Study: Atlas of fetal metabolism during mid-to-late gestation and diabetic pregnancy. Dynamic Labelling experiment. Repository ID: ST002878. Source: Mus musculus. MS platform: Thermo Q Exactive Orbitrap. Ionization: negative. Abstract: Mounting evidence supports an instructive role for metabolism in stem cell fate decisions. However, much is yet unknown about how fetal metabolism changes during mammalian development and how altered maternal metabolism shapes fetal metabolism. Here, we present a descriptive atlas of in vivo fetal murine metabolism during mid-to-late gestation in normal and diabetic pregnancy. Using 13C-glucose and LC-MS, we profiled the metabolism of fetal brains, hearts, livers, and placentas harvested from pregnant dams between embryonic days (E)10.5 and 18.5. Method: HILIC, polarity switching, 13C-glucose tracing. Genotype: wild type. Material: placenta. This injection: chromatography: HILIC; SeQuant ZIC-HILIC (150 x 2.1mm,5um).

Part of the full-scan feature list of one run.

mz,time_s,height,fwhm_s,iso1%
292.8744,1266,1.3e4,393,-
274.9369,1266,9.2e3,52,-
380.8736,1269,8.5e3,33,-
340.9080,1269,8.2e3,39,-
256.9151,1273,2.8e4,328,-
337.8663,1273,2.7e4,348,-
272.9291,1273,1.4e4,305,-
130.0496,1273,1.1e4,404,-
150.0005,1273,8.2e3,39,-
314.9098,1273,8.1e3,29,-
432.8256,1273,7.7e3,39,-
314.8970,1276,1.4e4,267,-
306.9209,1276,1.2e4,62,-
542.7899,1276,1.0e4,46,-
367.8536,1276,9.6e3,36,-
316.9049,1276,8.4e3,20,-
196.9479,1276,7.6e3,56,-
294.9227,1279,2.2e4,271,-
354.8897,1279,1.4e4,254,-
483.9458,1279,9.7e3,39,-
133.9904,1279,9.1e3,135,-
434.8624,1279,7.8e3,33,-
194.9512,1282,2.0e5,359,-
134.9842,1282,5.2e4,352,-
514.8163,1282,1.4e4,298,-
496.8050,1282,1.2e4,244,-
281.2671,1282,8.8e3,23,-
234.9563,1286,2.1e4,261,-
596.7634,1286,8.3e3,23,-
536.7817,1286,8.3e3,26,-
592.7930,1286,8.2e3,105,-
343.8699,1286,7.8e3,23,-
250.9181,1289,8.7e3,49,-
211.1330,1289,8.0e3,43,-
194.9635,1292,3.7e4,257,-
347.8576,1296,1.3e4,85,-
652.7587,1299,1.4e4,278,-
394.8586,1299,1.2e4,237,-
333.8952,1299,1.2e4,221,-
548.8284,1299,1.1e4,135,-
213.1486,1299,9.3e3,39,-
568.8367,1302,8.2e3,79,-
160.9088,1302,7.7e3,33,-
155.0812,1302,7.5e3,33,-
227.0916,1305,9.1e3,89,-
145.0856,1305,7.5e3,42,-
552.7999,1309,2.3e4,217,-
254.9306,1312,4.7e4,227,-
492.8337,1312,3.0e4,274,24
354.9022,1312,2.3e4,221,-
214.9380,1312,1.5e4,155,-
220.9476,1312,1.5e4,294,-
570.8097,1312,1.0e4,214,-
94.0077,1312,9.8e3,164,-
426.8227,1312,8.9e3,36,-
386.1811,1312,8.3e3,66,-
489.8617,1312,7.6e3,46,-
316.8818,1315,3.1e4,301,-
274.9177,1315,1.2e4,141,-
198.9485,1315,1.1e4,181,-
239.8705,1315,8.9e3,26,-
448.8698,1318,4.9e4,158,23
111.0074,1318,3.0e4,155,-
630.7768,1318,2.2e4,240,-
192.9146,1318,1.2e4,227,-
174.9658,1318,1.1e4,224,-
474.8227,1318,1.1e4,211,-
411.0888,1318,1.0e4,33,-
492.8607,1318,9.8e3,56,-
371.8921,1318,8.3e3,39,-
159.1014,1318,7.5e3,26,-
191.0186,1322,1.5e5,66,9
392.8622,1322,8.6e4,297,20
330.9206,1322,6.0e4,243,-
408.8978,1322,5.2e4,62,-
566.8391,1322,4.3e4,214,-
296.8743,1322,3.2e4,311,-
214.9257,1322,2.5e4,227,-
155.9581,1322,2.5e4,244,-
198.9656,1322,2.0e4,241,-
507.9613,1322,1.9e4,260,-
233.9357,1322,1.8e4,264,-
276.9430,1322,1.5e4,203,-
274.8912,1322,1.4e4,171,-
133.0129,1322,1.4e4,373,-
336.8977,1322,1.1e4,69,-
196.9142,1322,7.4e3,33,-
315.8845,1325,4.9e4,301,-
352.8822,1325,3.7e4,164,-
484.8782,1325,3.2e4,43,27
370.8508,1325,2.2e4,297,-
366.0464,1325,1.6e4,191,-
585.9387,1325,1.1e4,23,-
172.9814,1325,1.1e4,125,-
441.8506,1325,8.9e3,40,-
269.1025,1325,8.8e3,49,-
145.0969,1325,8.8e3,49,-
143.9142,1325,7.5e3,16,-
232.9362,1328,1.6e5,277,-
370.8925,1328,4.6e4,161,-
488.8620,1328,3.8e4,224,-
270.8927,1328,3.0e4,237,-
392.8748,1328,2.7e4,227,-
276.9255,1328,2.5e4,174,-
173.9686,1328,1.5e4,234,-
252.9512,1328,1.3e4,161,-
103.0387,1328,1.1e4,400,-
122.0315,1328,1.0e4,214,-
120.9881,1328,9.4e3,52,-
259.9200,1328,7.6e3,23,-
292.9157,1331,7.8e4,174,-
232.9485,1331,6.1e4,161,-
430.8589,1331,3.1e4,72,-
332.9080,1331,2.9e4,221,-
330.8588,1331,2.8e4,237,-
288.0697,1331,2.5e4,168,-
526.8467,1331,2.4e4,154,33
470.8519,1331,2.0e4,221,-
469.9765,1331,2.0e4,314,-
352.8409,1331,1.8e4,341,-
525.9710,1331,1.7e4,243,-
662.8271,1331,1.4e4,158,-
156.9553,1331,1.3e4,53,-
444.0237,1331,1.2e4,151,-
272.9414,1331,1.2e4,184,-
567.8387,1331,1.0e4,171,-
146.0446,1331,9.0e3,39,-
192.1019,1331,7.8e3,40,-
158.0809,1331,7.7e3,43,-
120.9709,1335,2.3e5,346,-
332.8957,1335,5.8e4,290,-
310.9137,1335,5.2e4,284,-
644.8165,1335,1.5e4,161,-
334.8844,1335,1.3e4,224,-
215.0549,1335,1.0e4,69,-
314.9096,1335,9.7e3,59,-
215.0916,1335,9.3e3,36,-
311.9132,1335,9.3e3,63,-
171.0763,1335,8.2e3,72,-
522.0002,1335,8.0e3,26,-
128.0703,1335,7.5e3,27,-
154.9709,1338,1.1e5,211,-
251.9464,1338,5.5e4,234,-
447.9950,1338,3.5e4,247,-
162.9561,1338,2.1e4,49,-
436.8681,1338,1.3e4,221,-
412.8613,1338,1.2e4,204,-
116.0703,1338,9.4e3,231,-
160.9088,1338,9.0e3,26,-
380.8736,1338,7.6e3,49,-
252.9439,1341,3.7e4,237,-
212.9743,1341,1.3e4,217,-
76.9810,1341,9.5e3,85,-
293.9153,1341,8.4e3,53,-
110.0710,1345,2.8e4,794,-
410.8848,1345,2.8e4,237,-
458.8506,1345,9.6e3,30,-
377.8407,1348,1.1e4,40,-
358.8470,1348,8.5e3,30,-
374.8766,1348,8.0e3,72,-
547.9537,1351,2.4e4,304,-
126.0183,1351,8.8e3,73,-
119.0237,1355,2.0e4,115,-
141.0292,1355,1.1e4,121,-
224.9149,1355,7.9e3,40,-
94.9948,1355,7.7e3,108,-
388.0287,1358,2.1e4,244,-
96.9959,1358,1.4e4,305,-
153.0292,1358,1.0e4,96,-
140.0339,1358,8.5e3,43,-
347.8577,1361,9.4e3,23,-
592.7921,1361,9.2e3,20,-
142.0859,1361,7.6e3,26,-
117.0543,1365,1.2e4,342,-
141.0544,1365,1.1e4,224,-
386.8468,1365,9.2e3,33,-
332.8665,1365,7.7e3,26,-
150.0295,1368,1.7e4,128,-
120.0441,1368,8.0e3,17,-
145.0857,1368,7.8e3,30,-
114.9502,1371,2.7e4,247,-
569.9359,1371,1.6e4,342,-
178.9017,1371,1.1e4,30,-
334.8951,1375,6.9e4,26,-
268.9237,1375,5.2e4,26,-
99.0186,1375,2.7e4,121,-
144.9741,1375,2.7e4,40,-
350.8693,1375,2.3e4,23,-
210.0796,1375,1.1e4,23,-
109.0394,1378,1.9e5,125,-
312.0104,1378,1.4e5,30,-
377.9817,1378,7.4e4,26,-
294.9026,1378,6.5e4,33,-
148.0503,1378,5.9e4,92,-
134.0346,1378,5.3e4,115,-
290.0286,1378,5.2e4,59,-
136.0502,1378,5.0e4,89,-
122.0345,1378,5.0e4,108,-
125.0342,1378,4.8e4,157,-
134.9718,1378,4.7e4,420,-
310.8768,1378,4.4e4,23,-
417.9741,1378,4.0e4,23,-
92.0240,1378,3.8e4,59,-
121.0393,1378,3.5e4,118,-
272.0180,1378,3.5e4,39,-
107.0237,1378,3.3e4,89,-
400.8667,1378,3.1e4,20,-
95.0237,1378,3.0e4,121,-
277.9239,1378,2.9e4,33,-
113.0343,1378,2.8e4,180,-
108.0188,1378,2.6e4,72,-
393.9555,1378,2.3e4,16,-
483.9457,1378,2.2e4,20,-
123.0186,1378,2.1e4,115,-
97.0394,1378,2.0e4,92,-
152.0452,1378,2.0e4,72,-
164.0452,1378,2.0e4,108,-
100.0026,1378,1.9e4,141,-
139.0499,1378,1.8e4,151,-
138.0295,1378,1.6e4,135,-
161.0444,1378,1.5e4,446,-
156.9505,1378,1.5e4,20,-
151.0500,1378,1.5e4,164,-
127.0135,1378,1.4e4,194,-
94.0285,1378,1.4e4,201,-
416.8400,1378,1.3e4,23,-
542.7905,1378,1.2e4,23,-
141.0656,1378,1.2e4,46,-
178.0610,1378,1.2e4,105,-
325.1834,1381,2.2e5,16,-
232.9237,1381,2.1e5,23,-
207.1380,1381,1.7e5,13,-
281.2479,1381,1.5e5,16,19
173.9562,1381,1.2e5,23,14
339.1988,1381,1.1e5,16,-
253.1438,1381,1.1e5,13,-
174.9535,1381,8.2e4,20,-
473.2812,1381,7.7e4,16,-
155.9456,1381,7.2e4,23,-
234.1490,1381,6.0e4,13,-
269.2479,1381,5.6e4,16,-
194.9387,1381,5.6e4,33,-
156.9428,1381,4.8e4,23,-
193.1586,1381,4.6e4,13,-
281.1500,1381,4.5e4,16,-
156.9538,1381,3.8e4,26,-
151.0750,1381,3.2e4,20,-
360.8871,1381,2.9e4,20,-
228.2040,1381,2.7e4,13,-
110.0346,1381,2.7e4,85,-
351.1916,1381,2.6e4,23,-
175.0613,1381,2.4e4,59,-
277.1439,1381,2.4e4,13,-
234.9205,1381,1.9e4,23,-
237.9313,1381,1.9e4,33,-
415.8439,1381,1.7e4,304,-
250.0359,1381,1.6e4,98,-
138.0659,1381,1.5e4,79,-
202.0720,1381,1.5e4,43,-
395.0892,1381,1.4e4,13,-
282.9102,1381,1.3e4,20,-
162.0297,1381,1.2e4,43,-
80.0104,1381,1.1e4,145,-
291.1993,1384,2.3e5,16,-
277.1836,1384,2.3e5,16,14
170.1173,1384,2.0e5,29,10
305.2148,1384,1.9e5,16,-
220.1458,1384,1.5e5,13,-
226.1802,1384,1.1e5,19,-
297.1521,1384,1.1e5,13,-
319.2303,1384,6.1e4,13,-
276.1962,1384,5.6e4,13,-
299.2583,1384,4.0e4,13,-
292.8908,1384,3.9e4,32,-
233.9232,1384,3.4e4,23,-
118.0033,1384,3.3e4,13,-
194.0812,1384,3.1e4,13,-
380.8614,1384,2.9e4,49,-
163.0611,1384,2.9e4,59,-
420.8534,1384,2.8e4,19,-
275.0911,1384,2.5e4,16,-
133.9903,1384,2.4e4,19,-
271.2274,1384,2.4e4,23,-
398.8718,1384,1.9e4,23,-
162.0658,1384,1.9e4,36,-
160.0502,1384,1.9e4,56,-
94.9761,1384,1.7e4,579,-
296.2587,1384,1.6e4,42,-
242.8720,1384,1.6e4,45,-
239.8704,1384,1.4e4,45,-
354.9202,1384,1.3e4,286,-
171.0107,1384,1.2e4,215,-
272.8826,1388,1.3e5,36,-
132.0553,1388,1.1e5,29,-
235.1805,1388,1.0e5,16,-
331.2666,1388,8.4e4,56,22
107.0349,1388,8.3e4,29,-
133.0645,1388,7.7e4,16,-
208.9335,1388,5.2e4,26,-
105.0444,1388,4.8e4,36,-
121.0505,1388,4.6e4,29,-
273.8825,1388,3.3e4,29,-
140.9849,1388,3.1e4,23,-
131.0351,1388,2.9e4,23,-
236.1647,1388,2.4e4,13,-
254.2482,1388,2.4e4,13,-
124.0502,1388,2.3e4,72,-
286.9112,1388,2.3e4,16,-
210.9305,1388,2.2e4,20,-
189.0764,1388,2.1e4,118,-
310.9014,1388,1.9e4,29,-
186.0772,1388,1.9e4,16,-
350.8595,1388,1.8e4,32,-
146.0346,1388,1.8e4,72,-
133.0394,1388,1.8e4,92,-
144.0554,1388,1.8e4,39,-
172.0613,1388,1.4e4,16,-
436.8690,1388,1.3e4,33,-
518.8176,1388,1.2e4,49,-
135.0550,1388,1.2e4,62,-
336.3263,1391,2.4e5,13,-
484.8782,1391,7.6e4,26,-
136.9416,1391,5.7e4,39,-
388.8908,1391,5.0e4,26,-
120.0553,1391,4.9e4,32,-
130.0397,1391,4.2e4,29,-
150.0659,1391,3.5e4,36,-
118.0397,1391,3.4e4,46,-
133.0506,1391,3.0e4,29,-
496.8364,1391,2.3e4,42,-
147.0664,1391,1.9e4,36,-
466.8677,1391,1.7e4,23,-
274.8799,1391,1.7e4,29,-
146.0710,1391,1.6e4,39,-
177.0769,1391,1.5e4,26,-
111.0550,1391,1.1e4,121,-
123.9007,1394,9.7e4,29,-
91.0288,1394,5.7e4,56,-
343.0623,1394,3.9e4,49,-
510.8744,1394,3.9e4,39,29
248.9725,1394,3.6e4,16,-
125.8988,1394,3.3e4,29,-
82.0285,1394,3.2e4,118,-
127.9468,1394,3.1e4,36,-
183.0802,1394,2.4e4,16,-
82.0397,1394,2.1e4,62,-
492.8642,1394,1.5e4,19,-
116.0240,1394,1.3e4,46,-
108.0553,1394,1.2e4,52,-
120.0441,1394,1.0e4,36,-
191.0186,1397,5.3e4,39,-
396.8639,1397,4.7e4,52,-
335.9012,1397,3.7e4,89,-
588.8518,1397,2.0e4,42,-
562.8546,1397,1.5e4,26,-
318.8472,1397,1.3e4,33,-
312.8488,1397,1.0e4,19,-
135.0802,1397,8.3e3,96,-
411.0885,1401,2.9e4,46,-
432.8975,1401,2.7e4,42,-
105.9346,1401,2.5e4,39,-
155.0005,1401,1.6e4,62,-
111.9361,1401,1.5e4,92,-
107.9328,1401,1.4e4,39,-
474.8411,1401,1.3e4,33,-
315.8476,1401,9.6e3,19,-
114.9349,1404,1.8e5,33,-
336.8975,1404,1.5e5,96,21
116.9331,1404,7.6e4,33,-
186.5172,1404,3.4e4,36,-
398.0200,1404,3.0e4,99,-
166.0459,1404,2.1e4,62,-
187.5149,1404,1.6e4,33,-
186.9321,1404,1.6e4,122,-
236.8695,1404,1.5e4,56,-
292.0615,1404,1.5e4,36,-
162.8922,1404,1.1e4,73,-
397.0277,1404,8.5e3,33,-
293.0594,1404,8.0e3,26,-
139.9368,1407,2.2e4,126,-
397.8637,1407,1.1e4,39,-
414.8746,1407,9.3e3,26,-
132.9280,1407,8.9e3,133,-
160.8913,1407,8.0e3,59,-
326.1868,1407,7.3e3,109,-
137.9392,1410,1.6e5,129,-
184.9367,1410,4.2e4,155,-
109.9406,1414,3.0e4,132,-
396.0245,1417,6.2e4,109,-
518.8477,1417,1.0e4,122,-
395.8675,1423,7.7e3,30,-
139.0499,1423,7.5e3,17,-
125.8989,1427,1.5e4,207,-
239.0917,1427,8.9e3,27,-
151.0500,1427,7.6e3,20,-
464.9955,1430,1.0e4,43,-
273.0756,1430,8.3e3,36,-
403.0288,1433,5.0e4,56,21
167.0525,1433,1.9e4,201,-
385.0184,1433,1.2e4,56,-
